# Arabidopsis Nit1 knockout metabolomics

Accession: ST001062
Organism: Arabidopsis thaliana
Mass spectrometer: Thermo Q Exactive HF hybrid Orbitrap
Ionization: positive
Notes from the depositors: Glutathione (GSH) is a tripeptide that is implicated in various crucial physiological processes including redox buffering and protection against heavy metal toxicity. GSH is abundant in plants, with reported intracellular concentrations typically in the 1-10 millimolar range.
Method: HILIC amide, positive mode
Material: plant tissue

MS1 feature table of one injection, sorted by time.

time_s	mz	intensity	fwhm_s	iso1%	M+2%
116	122.0965	4.9e6	3	10	-
116	202.1261	2.8e6	5	11	7
117	118.0652	7.8e6	6	-	-
117	457.1108	7.1e6	8	22	7
117	147.0441	6.3e6	5	10	-
117	91.0543	4.9e6	6	7	-
117	436.2168	2.6e6	8	26	-
117	439.1898	2.3e6	6	12	-
117	465.2163	1.8e6	9	21	-
117	179.0703	1.7e6	5	8	-
118	201.1421	2.5e6	3	13	-
118	137.0962	1.6e6	2	-	-
119	464.2128	8.5e6	9	-	-
119	109.0431	5.3e6	7	-	-
119	137.0599	3.8e6	8	10	-
119	109.0455	3.1e6	8	-	-
119	419.1551	2.4e6	6	22	-
119	180.1020	1.7e6	2	-	-
120	155.0703	6.8e6	6	9	-
120	123.0441	2.6e6	5	8	-
120	105.0336	2.4e6	6	-	-
120	168.0656	2.2e6	19	-	-
120	95.0492	2.2e6	6	8	-
121	88.0759	3.3e6	3	-	-
121	67.0544	1.1e6	5	-	-
122	161.0631	4.6e6	2	10	-
122	225.0757	2.0e6	5	13	-
122	146.0601	2.3e6	3	-	-
122	127.1230	1.5e6	3	-	-
123	179.0738	6.7e6	4	8	5
123	207.0766	1.9e6	3	13	-
123	388.2334	1.1e6	7	25	-
123	369.1910	4.6e6	4	20	-
123	107.0856	2.2e6	2	-	-
123	174.0551	2.0e6	4	11	-
123	148.0758	1.3e6	4	13	-
123	354.1186	1.3e6	4	20	-
123	92.0370	1.2e6	4	-	-
123	183.0653	1.2e6	5	-	-
123	205.1225	1.2e6	4	13	-
124	376.1006	2.6e6	3	16	-
124	392.0747	1.3e6	3	22	-
125	526.2651	9.3e6	5	25	6
125	165.1275	8.8e6	5	11	-
125	302.1600	8.6e6	4	13	-
125	387.2017	7.0e6	6	21	4
125	189.1275	6.2e6	4	13	-
125	183.1382	5.0e6	4	11	-
125	107.0856	4.5e6	3	8	-
125	147.1169	3.6e6	5	10	-
125	409.1836	2.9e6	5	20	-
125	149.0962	2.9e6	5	11	-
125	123.0805	2.6e6	6	-	-
125	167.1068	2.5e6	4	13	-
125	180.0868	2.5e6	5	-	-
125	86.0601	1.9e6	2	-	-
125	335.1604	1.9e6	6	27	-
125	121.1013	1.8e6	12	11	-
125	105.0700	1.3e6	7	-	-
125	205.0709	1.2e6	5	-	-
125	127.0391	1.1e6	8	-	-
125	285.0971	3.7e6	5	12	-
125	432.2596	1.7e6	6	25	-
125	425.1574	1.3e6	5	26	-
125	85.0285	1.1e6	3	-	-
127	86.0601	5.4e6	3	5	-
127	146.0813	4.8e6	4	8	-
127	88.0759	3.7e6	4	-	-
128	136.0618	7.5e6	4	-	-
128	149.1326	2.8e6	5	15	-
128	393.1887	2.7e6	4	24	-
128	195.0622	2.6e6	4	-	-
128	280.1392	2.1e6	6	11	-
128	135.0805	2.1e6	7	11	-
128	74.5225	1.9e6	4	-	-
128	310.1322	1.6e6	5	19	-
128	409.1628	1.5e6	3	18	-
128	421.1473	1.2e6	3	16	-
128	74.5239	1.2e6	4	-	-
128	241.1071	1.2e6	3	-	-
128	131.1624	8.4e6	2	4	-
128	155.1543	4.8e6	3	9	-
129	103.9556	1.6e6	5	-	-
129	121.9663	1.2e6	5	-	-
129	416.2645	1.6e6	4	22	-
129	438.0939	1.4e6	4	21	-
129	300.1024	1.4e6	4	-	-
129	298.1170	1.1e6	4	-	-
131	319.1502	5.6e6	4	-	-
131	366.2125	4.9e6	7	18	-
131	376.1968	2.7e6	5	19	-
131	197.1174	2.6e6	5	12	-
131	169.1224	1.2e6	7	-	-
131	268.1394	1.4e6	4	-	-
132	266.1600	1.2e6	5	-	-
132	187.1330	1.6e6	6	-	-
132	385.1860	1.6e6	11	24	-
132	324.1056	1.2e6	5	19	-
133	224.0767	9.5e6	18	6	-
133	170.1177	6.6e6	20	-	-
133	188.1283	3.2e6	21	-	-
133	336.2019	2.8e6	4	-	-
133	175.1483	2.8e6	5	14	-
133	207.1017	2.3e6	5	13	-
133	533.2420	1.9e6	5	28	-
133	139.1118	1.4e6	4	-	-
133	192.0868	1.3e6	4	-	-
134	133.0522	1.4e6	2	-	-
134	92.0370	1.2e6	5	-	-
135	288.1444	6.6e6	5	15	2
135	431.3926	5.6e6	4	26	4
135	418.2075	4.4e6	5	20	-
135	88.0758	3.9e6	8	-	-
135	345.1449	2.9e6	5	21	-
135	239.1280	2.6e6	5	12	-
135	184.0606	2.5e6	11	9	-
135	535.1814	1.6e6	9	30	-
135	269.1021	1.5e6	5	15	-
135	380.1817	1.4e6	5	26	-
135	528.2810	1.3e6	11	32	-
135	197.0922	1.2e6	4	-	-
136	103.0577	3.9e6	2	-	-
136	227.1279	2.1e6	5	12	-
136	363.1559	1.6e6	6	21	-
136	88.0758	3.7e6	2	-	-
137	223.1331	5.3e6	11	-	-
137	243.0977	2.7e6	4	11	-
137	174.0763	1.9e6	5	-	-
139	130.1591	6.4e6	7	7	-
139	282.1550	2.8e6	7	11	-
139	156.0656	1.7e6	7	-	-
139	205.1225	1.2e6	7	-	-
139	403.3614	5.5e6	4	25	4
139	283.1213	3.0e6	4	11	7
139	186.0763	2.7e6	9	9	-
139	121.0683	2.3e6	5	-	-
139	116.1435	1.6e6	3	-	-
139	362.1449	1.4e6	5	-	-
140	176.0708	5.3e6	5	12	-
140	88.0758	3.5e6	28	-	-
140	183.0654	1.5e6	9	13	-
140	207.1785	1.1e6	2	-	-
142	170.0813	2.4e6	5	10	-
142	189.0395	1.6e6	18	9	-
142	179.0374	1.5e6	4	-	-
142	214.0749	1.2e6	4	-	-
142	152.0707	1.1e6	5	-	-
142	242.0872	4.7e6	18	6	-
142	368.0836	3.6e6	4	12	8
142	266.1601	3.5e6	4	14	-
142	118.0652	2.8e6	4	-	-
142	116.0707	2.6e6	5	-	-
142	290.0695	2.6e6	6	11	-
142	145.0496	1.6e6	5	-	-
142	188.0919	1.3e6	10	-	-
142	85.0285	1.1e6	5	-	-
143	388.2003	5.8e6	4	16	4
143	130.0500	3.2e6	20	-	-
143	322.1863	1.7e6	7	15	-
143	316.1393	1.2e6	7	-	-
145	91.0692	8.9e6	3	4	-
145	149.1366	1.7e6	3	-	-
146	239.0916	9.7e6	7	13	-
146	375.3300	5.2e6	4	23	3
146	310.0239	3.0e6	9	12	15
146	298.1863	2.7e6	5	13	-
146	221.1174	2.5e6	6	15	-
146	381.1144	2.1e6	13	-	-
146	346.0772	1.8e6	7	14	-
146	120.0445	1.8e6	5	-	-
146	464.2129	1.8e6	7	24	-
146	147.0441	1.7e6	5	-	-
146	109.0432	1.4e6	6	-	-
146	137.0599	1.3e6	19	-	-
146	281.1597	1.1e6	5	-	-
147	257.1021	3.6e6	7	12	-
147	118.0652	3.3e6	3	-	-
147	254.1389	2.7e6	2	14	-
147	122.0965	1.2e6	36	-	-
148	144.1384	3.0e6	4	9	-
148	164.0741	1.6e6	3	-	-
148	101.0598	1.7e6	1	10	-
149	101.0599	3.2e6	5	6	-
149	118.0652	3.1e6	12	-	-
149	155.0703	2.4e6	8	8	-
149	292.1029	1.9e6	5	-	-
149	441.1368	1.3e6	6	-	-
149	166.0576	1.2e6	4	-	-
149	179.1431	1.2e6	9	-	-
149	148.0470	1.2e6	4	-	-
150	130.0499	3.3e6	2	-	-
150	103.1312	1.9e6	5	-	-
151	203.1579	3.1e6	2	-	-
151	178.1340	2.5e6	3	12	-
151	128.1434	1.3e6	3	-	-
151	132.1020	2.8e6	2	-	-
152	302.1600	2.0e6	6	19	-
152	302.1237	6.4e6	8	16	-
152	127.0503	6.2e6	2	-	-
152	458.2177	3.3e6	2	25	-
152	266.2441	3.0e6	2	10	-
152	205.1226	1.4e6	7	12	-
153	161.1108	7.1e6	3	7	8
153	146.1177	2.9e6	3	-	-
154	119.0527	4.9e6	3	-	-
154	107.0856	3.2e6	7	-	-
154	285.0972	1.5e6	6	-	-
154	218.1291	1.5e6	3	-	-
154	375.3301	1.2e6	3	-	-
155	127.0503	8.1e6	4	5	2
155	271.1655	6.0e6	19	13	-
155	165.1276	5.9e6	6	12	-
155	223.1332	5.4e6	13	15	-
155	81.0336	5.3e6	2	-	-
155	189.1276	4.8e6	6	14	-
155	234.1338	4.5e6	6	9	-
155	116.0707	3.8e6	18	-	-
155	284.1131	3.7e6	6	13	-
155	442.1711	3.3e6	6	24	-
155	183.1382	3.0e6	5	12	-
155	147.1169	2.7e6	6	10	-
155	149.0963	2.6e6	6	-	-
155	123.0805	2.2e6	6	-	-
155	167.1068	1.9e6	6	-	-
155	121.1013	1.5e6	6	-	-
155	224.1284	1.4e6	2	-	-
155	305.1500	1.3e6	9	-	-
155	409.1836	1.3e6	8	-	-
155	105.0700	1.1e6	6	-	-
155	97.0649	1.1e6	9	-	-
155	243.0975	1.1e6	7	-	-
155	101.0599	1.1e6	3	-	-
156	125.0598	1.5e6	4	-	-
156	81.0336	1.0e7	6	6	-
156	387.2018	1.0e7	8	20	4
156	237.1124	5.7e6	5	15	-
156	197.1174	4.9e6	8	11	-
156	180.0868	3.9e6	7	6	-
156	298.0561	3.3e6	4	-	-
156	190.1076	3.0e6	4	11	-
156	341.1711	2.2e6	5	24	8
156	189.1421	2.0e6	2	-	-
156	376.1970	1.4e6	8	21	-
156	385.1861	1.2e6	9	-	-
156	186.0763	1.1e6	12	-	-
157	191.1432	9.0e6	5	14	-
157	209.1538	7.4e6	8	13	-
157	371.2069	7.1e6	5	19	-
157	359.1704	5.2e6	6	19	-
157	133.1013	4.7e6	5	11	-
157	137.0962	3.2e6	5	11	-
157	283.0791	2.7e6	4	13	-
157	178.0898	2.0e6	5	-	-
157	176.1470	1.8e6	2	-	-
157	535.1817	1.4e6	4	25	-
157	299.0525	1.3e6	5	-	-
157	366.2126	1.2e6	8	-	-
157	188.0919	1.1e6	10	-	-
157	262.0713	1.7e6	10	-	-
158	319.1502	1.2e6	8	15	-
159	170.0813	4.0e6	6	8	-
159	288.1445	1.6e6	8	14	-
159	266.1600	1.6e6	8	-	-
159	123.0918	1.5e6	4	-	-
159	147.0951	1.5e6	2	-	-
160	135.0918	1.5e6	4	-	-
162	152.1071	1.1e6	3	-	-
162	369.1185	9.6e6	6	19	3
162	418.2076	9.5e6	5	20	-
162	103.0577	3.7e6	4	-	-
162	132.0656	2.7e6	4	-	-
162	280.1030	2.3e6	19	-	-
162	181.0861	1.7e6	4	-	-
162	146.0813	1.6e6	9	-	-
162	188.1185	1.5e6	2	-	-
162	239.1282	1.5e6	6	-	-
162	202.1075	1.4e6	4	-	-
162	163.0755	1.2e6	4	-	-
162	353.1542	1.2e6	6	-	-
163	80.1342	2.9e6	2	-	-
163	114.0551	3.0e6	4	-	-
163	296.1707	1.4e6	5	-	-
164	88.1122	4.3e6	3	-	-
164	173.0712	1.3e6	5	-	-
165	352.1507	6.7e6	6	-	-
165	795.2323	2.7e6	8	43	-
165	457.2339	2.1e6	3	25	-
165	364.0878	1.9e6	7	-	-
165	192.0421	1.6e6	6	12	-
165	224.0680	1.1e6	6	-	-
166	175.0392	8.9e6	8	12	-
166	409.1109	8.2e6	6	20	4
166	386.1211	7.9e6	8	-	-
166	147.0442	5.8e6	8	-	-
166	425.0848	5.3e6	7	18	-
166	432.1869	4.2e6	7	25	-
166	91.0543	3.1e6	9	6	-
166	119.0493	3.0e6	7	-	-
166	782.5695	1.4e6	8	49	-
166	97.0286	1.1e6	12	-	-
167	118.1227	3.8e6	3	-	-
167	114.1279	3.0e6	3	-	-
167	282.1550	1.6e6	14	-	-
167	193.0497	1.2e6	8	-	-
168	132.1384	4.7e6	3	-	-
168	204.1133	2.3e6	2	-	-
168	109.0761	1.7e6	3	-	-
168	310.1499	3.5e6	11	16	-
168	406.1606	2.4e6	8	-	-
168	780.5539	2.0e6	21	-	-
168	790.2771	2.0e6	6	-	-
168	205.0863	1.8e6	9	-	-
168	366.2126	1.1e6	8	-	-
169	225.0657	4.0e6	7	-	-
169	209.1287	1.6e6	3	-	-
169	401.1601	1.4e6	9	-	-
169	92.0370	1.2e6	9	-	-
169	161.1108	1.6e6	2	-	-
170	100.0758	8.4e6	5	-	-
170	124.0871	1.4e6	23	-	-
171	406.2442	6.0e6	10	-	-
171	538.2289	3.2e6	9	-	-
171	265.1074	2.3e6	9	-	-
171	119.0493	1.9e6	2	-	-
171	568.2393	1.8e6	9	-	-
171	207.0769	1.3e6	2	-	-
171	111.0918	4.2e6	3	8	-
171	142.0976	2.5e6	2	-	-
172	158.0272	6.0e6	8	6	-
172	95.0856	4.5e6	2	-	-
172	119.0856	1.1e6	3	-	-
172	81.0336	5.0e6	2	-	-
172	130.1228	3.9e6	3	7	-
173	163.1118	5.0e6	2	-	-
173	181.0860	2.5e6	6	8	-
173	219.1130	1.8e6	3	6	-
173	199.0966	1.6e6	5	-	-
173	113.0346	1.4e6	4	-	-
173	163.0755	1.2e6	6	-	-
173	191.1432	5.1e6	10	-	-
173	356.1708	1.7e6	11	20	-
174	192.0504	3.3e6	20	6	-
174	130.0863	4.5e6	1	-	-
174	113.0598	3.8e6	5	-	-
174	200.0919	3.3e6	6	12	-
174	195.0654	1.6e6	6	-	-
174	221.0480	1.5e6	6	-	-
174	207.1291	1.2e6	7	-	-
175	194.1178	1.9e6	2	-	-
176	118.1227	1.8e6	3	-	-
177	163.1119	1.0e7	6	11	-
177	189.1276	9.6e6	7	15	-
177	161.1326	9.6e6	7	13	-
177	81.0336	6.6e6	6	6	-
177	123.0805	5.6e6	8	-	-
177	119.0857	4.7e6	7	12	-
177	179.1432	4.6e6	9	-	-
177	409.1837	3.3e6	7	19	-
177	151.0755	2.3e6	8	12	-
177	425.1576	2.3e6	7	21	5
177	121.1013	1.9e6	8	10	-
177	107.0856	1.9e6	8	-	-
177	190.1075	1.9e6	5	-	-
177	476.2285	1.5e6	3	36	-
177	369.1913	1.5e6	9	-	-
177	105.0700	1.3e6	6	-	-
177	151.1483	1.1e6	6	-	-
177	445.2549	1.2e6	8	32	-
178	88.0758	3.3e6	25	-	-
178	185.1175	1.2e6	8	-	-
178	101.1075	1.2e6	3	-	-
178	432.2596	3.4e6	8	22	-
178	165.1276	2.9e6	9	-	-
178	758.5692	1.7e6	12	42	19
179	95.0605	4.8e6	2	6	-
180	135.1169	6.9e6	2	-	-
180	778.5387	1.5e6	10	45	-
180	204.1135	6.6e6	2	12	-
180	113.0347	2.7e6	6	-	-
180	227.1643	2.2e6	5	-	-
180	381.1145	2.1e6	5	-	-
180	124.0871	2.0e6	11	-	-
180	346.0773	1.5e6	6	14	-
180	197.1175	1.5e6	6	14	-
180	176.0378	1.4e6	12	-	-
180	99.0806	1.3e6	5	-	-
180	217.1265	1.1e6	5	-	-
181	406.2444	8.0e6	5	21	3
181	130.0500	7.6e6	13	6	-
181	328.1969	5.6e6	3	15	-
181	369.1184	4.2e6	6	17	-
181	241.1436	3.5e6	3	14	-
181	141.0408	3.5e6	3	-	-
181	192.0691	2.7e6	3	9	-
181	563.2970	2.5e6	2	38	-
181	756.5542	2.5e6	6	60	-
181	129.1023	2.4e6	21	-	-
181	175.1483	2.3e6	5	13	-
181	296.1707	2.1e6	6	12	-
181	193.1589	2.0e6	5	12	-
